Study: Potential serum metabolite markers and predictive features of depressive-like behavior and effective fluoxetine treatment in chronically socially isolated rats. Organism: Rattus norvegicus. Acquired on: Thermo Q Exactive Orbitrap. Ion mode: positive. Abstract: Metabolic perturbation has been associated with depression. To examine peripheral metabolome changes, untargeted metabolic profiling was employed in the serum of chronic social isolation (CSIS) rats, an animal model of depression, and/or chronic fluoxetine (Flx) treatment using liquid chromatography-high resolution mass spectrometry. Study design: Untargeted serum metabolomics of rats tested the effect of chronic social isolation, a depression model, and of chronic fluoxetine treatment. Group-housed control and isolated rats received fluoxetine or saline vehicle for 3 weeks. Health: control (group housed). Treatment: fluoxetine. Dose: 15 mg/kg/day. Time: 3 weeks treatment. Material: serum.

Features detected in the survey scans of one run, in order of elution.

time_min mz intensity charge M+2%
3.89 225.106 3.5e5 - -
3.89 205.078 3.3e5 - -
3.89 79.053 2.2e5 - -
3.89 77.036 1.5e5 - -
3.89 90.036 1.1e5 - -
3.95 147.091 1.1e6 - -
3.95 257.112 7.1e5 - -
3.95 112.050 5.3e5 - -
3.95 220.103 4.2e5 - -
3.95 191.063 3.9e5 - -
3.95 121.088 3.3e5 - -
3.95 91.950 2.0e5 - -
4.00 130.159 1.3e6 - -
4.00 126.018 7.8e5 - -
4.00 60.045 6.1e5 - -
4.00 115.050 5.8e5 - -
4.00 122.096 2.3e5 - -
4.06 239.089 6.5e5 - -
4.06 238.122 3.7e5 - -
4.06 130.065 1.7e5 - -
4.11 128.062 1.5e6 - -
4.11 151.030 1.2e6 - -
4.11 240.079 1.2e6 - -
4.11 60.023 1.1e6 - -
4.11 129.070 8.2e5 - -
4.11 115.053 8.1e5 - -
4.11 153.069 7.6e5 - -
4.11 141.010 7.4e5 - -
4.11 140.026 7.4e5 - -
4.11 115.054 6.9e5 - -
4.11 116.061 6.4e5 - -
4.11 154.077 6.1e5 - -
4.11 168.080 5.7e5 - -
4.11 138.994 4.6e5 - -
4.11 143.085 4.5e5 - -
4.11 144.093 3.7e5 - -
4.11 130.077 3.3e5 - -
4.11 248.083 3.1e5 - -
4.11 172.088 2.9e5 - -
4.11 177.046 2.7e5 - -
